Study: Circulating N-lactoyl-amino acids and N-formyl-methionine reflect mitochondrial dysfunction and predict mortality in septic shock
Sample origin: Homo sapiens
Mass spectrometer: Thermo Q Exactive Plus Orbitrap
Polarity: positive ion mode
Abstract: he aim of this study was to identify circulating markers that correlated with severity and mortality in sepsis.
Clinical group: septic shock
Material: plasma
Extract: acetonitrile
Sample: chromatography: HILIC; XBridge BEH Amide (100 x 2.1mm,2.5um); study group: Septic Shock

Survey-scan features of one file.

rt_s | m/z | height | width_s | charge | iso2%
262 | 300.108 | 1.4e5 | 14 | - | -
264 | 95.068 | 1.9e6 | 12 | - | -
264 | 769.365 | 1.8e6 | 6 | 1 | 14
264 | 115.087 | 1.7e6 | 7 | 1 | -
264 | 210.074 | 1.1e6 | 8 | - | -
264 | 594.234 | 1.0e6 | 6 | 1 | -
264 | 124.076 | 9.9e5 | 13 | - | -
264 | 209.102 | 9.6e5 | 3 | - | -
264 | 170.081 | 9.5e5 | 6 | - | -
264 | 247.106 | 8.7e5 | 7 | - | -
264 | 330.118 | 5.9e5 | 7 | - | -
264 | 269.149 | 5.9e5 | 6 | - | -
264 | 606.348 | 5.6e5 | 6 | - | -
264 | 964.947 | 4.8e5 | 3 | - | -
264 | 218.102 | 4.1e5 | 5 | - | -
264 | 229.118 | 4.0e5 | 5 | - | -
264 | 231.084 | 3.9e5 | 5 | - | -
264 | 223.100 | 3.9e5 | 5 | - | -
264 | 268.129 | 3.8e5 | 3 | - | -
264 | 448.218 | 3.6e5 | 7 | - | -
264 | 223.169 | 3.5e5 | 8 | - | -
264 | 154.085 | 3.4e5 | 9 | - | -
264 | 387.059 | 3.3e5 | 5 | - | -
264 | 164.071 | 3.2e5 | 9 | - | -
264 | 237.149 | 2.8e5 | 9 | - | -
264 | 948.947 | 2.8e5 | 8 | - | -
264 | 436.254 | 2.7e5 | 12 | - | -
264 | 127.075 | 2.6e5 | 8 | - | -
264 | 228.069 | 2.5e5 | 8 | - | -
264 | 632.399 | 2.4e5 | 5 | - | -
264 | 421.127 | 2.3e5 | 7 | - | -
264 | 400.269 | 2.1e5 | 8 | - | -
264 | 391.284 | 1.9e5 | 48 | - | -
264 | 272.149 | 1.7e5 | 9 | - | -
264 | 402.174 | 1.7e5 | 3 | - | -
264 | 400.160 | 1.5e5 | 7 | - | -
264 | 205.090 | 1.5e5 | 14 | - | -
264 | 347.222 | 1.5e5 | 6 | - | -
264 | 73.028 | 1.3e5 | 6 | - | -
264 | 677.236 | 1.2e5 | 7 | - | -
264 | 500.094 | 1.2e5 | 7 | - | -
265 | 142.086 | 1.3e6 | 8 | - | -
265 | 416.166 | 1.3e6 | 5 | - | -
265 | 129.055 | 1.2e6 | 5 | - | -
265 | 436.181 | 8.1e5 | 3 | - | -
265 | 286.144 | 7.6e5 | 7 | - | -
265 | 172.083 | 6.2e5 | 6 | - | -
265 | 366.158 | 6.1e5 | 9 | 1 | 28
265 | 268.090 | 5.9e5 | 7 | - | -
265 | 616.369 | 4.6e5 | 5 | 1 | -
265 | 274.165 | 4.5e5 | 8 | - | -
265 | 279.134 | 3.9e5 | 6 | - | -
265 | 127.039 | 3.2e5 | 6 | - | -
265 | 391.157 | 3.0e5 | 7 | - | -
265 | 326.079 | 2.8e5 | 9 | - | -
265 | 288.137 | 2.8e5 | 9 | - | -
265 | 543.280 | 2.5e5 | 7 | - | -
265 | 94.068 | 2.4e5 | 9 | - | -
265 | 322.176 | 2.1e5 | 7 | - | -
265 | 839.331 | 2.0e5 | 5 | - | -
265 | 165.076 | 1.9e5 | 6 | - | -
265 | 226.047 | 1.8e5 | 7 | - | -
265 | 668.279 | 1.7e5 | 13 | - | -
265 | 344.158 | 1.7e5 | 5 | - | -
265 | 549.256 | 1.6e5 | 6 | - | -
265 | 399.115 | 1.5e5 | 6 | - | -
265 | 96.044 | 1.3e5 | 27 | - | -
265 | 791.347 | 1.2e5 | 6 | - | -
266 | 140.038 | 1.2e6 | 7 | - | -
266 | 128.107 | 1.1e6 | 13 | 1 | -
266 | 291.191 | 1.0e6 | 5 | - | -
266 | 187.058 | 5.9e5 | 5 | - | -
266 | 257.113 | 2.6e5 | 7 | - | -
266 | 450.096 | 2.4e5 | 6 | - | -
266 | 348.238 | 2.3e5 | 6 | - | -
266 | 288.054 | 1.3e5 | 5 | - | -
266 | 125.071 | 1.3e5 | 15 | - | -
267 | 244.074 | 1.5e6 | 5 | - | -
267 | 221.092 | 1.3e6 | 7 | - | -
267 | 159.149 | 9.9e5 | 8 | - | -
267 | 337.176 | 9.7e5 | 9 | - | -
267 | 140.071 | 9.3e5 | 5 | - | -
267 | 188.128 | 8.2e5 | 9 | - | -
267 | 173.128 | 6.6e5 | 6 | - | -
267 | 275.124 | 5.9e5 | 8 | - | -
267 | 122.063 | 5.5e5 | 11 | - | -
267 | 133.099 | 4.5e5 | 7 | - | -
267 | 180.063 | 4.4e5 | 4 | - | -
267 | 289.122 | 4.3e5 | 9 | - | -
267 | 98.060 | 3.8e5 | 6 | - | -
267 | 374.108 | 3.8e5 | 7 | 1 | -
267 | 319.165 | 3.3e5 | 7 | - | -
267 | 221.045 | 3.3e5 | 6 | - | -
267 | 470.202 | 2.6e5 | 8 | - | -
267 | 176.092 | 2.5e5 | 14 | - | -
267 | 197.079 | 2.2e5 | 9 | - | -
267 | 87.093 | 2.1e5 | 6 | - | -
267 | 254.084 | 2.1e5 | 8 | - | -
267 | 261.090 | 2.0e5 | 6 | - | -
267 | 343.059 | 1.9e5 | 5 | - | -
267 | 200.067 | 1.8e5 | 5 | - | -
267 | 100.991 | 1.7e5 | 17 | - | -
267 | 141.066 | 1.3e5 | 6 | - | -
267 | 231.134 | 1.3e5 | 5 | - | -
268 | 186.112 | 1.4e6 | 6 | - | -
268 | 538.149 | 1.3e6 | 9 | 1 | -
268 | 507.147 | 6.0e5 | 5 | - | -
268 | 146.118 | 5.4e5 | 8 | - | -
268 | 156.065 | 5.3e5 | 5 | - | -
268 | 604.332 | 4.5e5 | 7 | 1 | -
268 | 210.087 | 4.1e5 | 6 | - | -
268 | 462.233 | 3.3e5 | 5 | - | -
268 | 148.097 | 3.3e5 | 6 | - | -
268 | 203.081 | 3.3e5 | 6 | - | -
268 | 174.076 | 2.9e5 | 6 | - | -
268 | 484.148 | 2.8e5 | 5 | - | -
268 | 212.089 | 2.7e5 | 6 | - | -
268 | 353.192 | 2.4e5 | 6 | - | -
268 | 997.946 | 1.9e5 | 7 | - | -
268 | 171.113 | 1.7e5 | 7 | - | -
268 | 194.079 | 1.6e5 | 6 | - | -
268 | 486.146 | 1.5e5 | 7 | - | -
269 | 155.010 | 3.8e5 | 4 | - | -
269 | 257.186 | 2.6e5 | 6 | - | -
269 | 157.072 | 2.5e5 | 5 | - | -
269 | 120.066 | 2.5e5 | 5 | - | -
269 | 242.113 | 2.3e5 | 6 | - | -
269 | 206.139 | 1.6e5 | 9 | - | -
271 | 204.087 | 1.5e6 | 11 | - | -
271 | 295.086 | 1.4e6 | 8 | - | -
271 | 125.006 | 1.3e6 | 6 | - | -
271 | 222.097 | 7.7e5 | 11 | - | -
271 | 186.076 | 6.1e5 | 9 | - | -
271 | 152.071 | 4.8e5 | 14 | - | -
271 | 202.053 | 4.7e5 | 7 | - | -
271 | 592.369 | 4.4e5 | 6 | 1 | -
271 | 139.021 | 3.7e5 | 6 | - | -
271 | 245.113 | 3.6e5 | 9 | - | -
271 | 346.222 | 3.2e5 | 8 | - | -
271 | 277.085 | 2.9e5 | 6 | - | -
271 | 322.186 | 2.8e5 | 9 | - | -
271 | 252.066 | 2.7e5 | 6 | - | -
271 | 198.087 | 2.1e5 | 5 | - | -
271 | 137.084 | 1.8e5 | 6 | - | -
271 | 360.074 | 1.7e5 | 8 | - | -
271 | 81.033 | 1.7e5 | 5 | - | -
271 | 241.118 | 1.5e5 | 12 | - | -
272 | 184.058 | 2.1e6 | 7 | 1 | -
272 | 128.071 | 1.8e6 | 6 | 1 | -
272 | 72.081 | 1.4e6 | 9 | - | -
272 | 277.176 | 1.1e6 | 5 | - | -
272 | 139.050 | 1.1e6 | 7 | - | -
272 | 478.131 | 8.2e5 | 7 | 1 | -
272 | 184.037 | 4.1e5 | 5 | - | -
272 | 267.095 | 2.5e5 | 7 | - | -
272 | 958.935 | 2.2e5 | 8 | 1 | -
272 | 159.065 | 1.8e5 | 6 | - | -
272 | 87.057 | 1.7e5 | 5 | - | -
272 | 76.039 | 1.6e5 | 5 | - | -
272 | 951.911 | 1.4e5 | 7 | - | -
272 | 120.102 | 1.4e5 | 6 | - | -
273 | 114.066 | 2.0e6 | 52 | - | -
273 | 244.079 | 1.7e6 | 8 | 1 | -
273 | 283.140 | 1.0e6 | 6 | - | -
273 | 270.091 | 8.6e5 | 6 | - | -
273 | 264.609 | 8.6e5 | 5 | - | -
273 | 144.066 | 7.4e5 | 15 | - | -
273 | 132.066 | 7.1e5 | 6 | - | -
273 | 398.253 | 5.4e5 | 7 | 1 | -
273 | 175.058 | 4.5e5 | 7 | - | -
273 | 104.071 | 4.4e5 | 6 | - | -
273 | 295.132 | 4.0e5 | 6 | - | -
273 | 195.069 | 3.5e5 | 9 | - | -
273 | 85.028 | 3.3e5 | 6 | - | -
273 | 253.079 | 3.3e5 | 6 | - | -
273 | 154.048 | 3.1e5 | 8 | - | -
273 | 242.596 | 2.7e5 | 7 | - | -
273 | 265.607 | 2.6e5 | 6 | - | -
273 | 102.037 | 2.5e5 | 6 | - | -
273 | 189.123 | 2.3e5 | 7 | - | -
273 | 154.086 | 2.2e5 | 11 | - | -
273 | 508.137 | 2.1e5 | 7 | - | -
273 | 176.049 | 2.1e5 | 5 | - | -
273 | 104.992 | 1.9e5 | 21 | - | -
273 | 260.053 | 1.9e5 | 9 | - | -
273 | 217.051 | 1.8e5 | 5 | - | -
273 | 239.100 | 1.7e5 | 5 | - | -
273 | 231.097 | 1.7e5 | 6 | - | -
273 | 75.055 | 1.5e5 | 20 | - | -
273 | 328.102 | 1.5e5 | 7 | - | -
273 | 523.254 | 1.5e5 | 14 | - | -
273 | 290.139 | 1.5e5 | 7 | - | -
274 | 161.063 | 1.6e6 | 6 | - | -
274 | 302.196 | 1.1e6 | 11 | 1 | -
274 | 157.061 | 8.9e5 | 6 | - | -
274 | 484.184 | 6.9e5 | 7 | 1 | 32
274 | 122.081 | 6.9e5 | 18 | - | -
274 | 102.055 | 5.6e5 | 7 | - | -
274 | 334.128 | 3.7e5 | 8 | - | -
274 | 272.106 | 3.4e5 | 6 | - | -
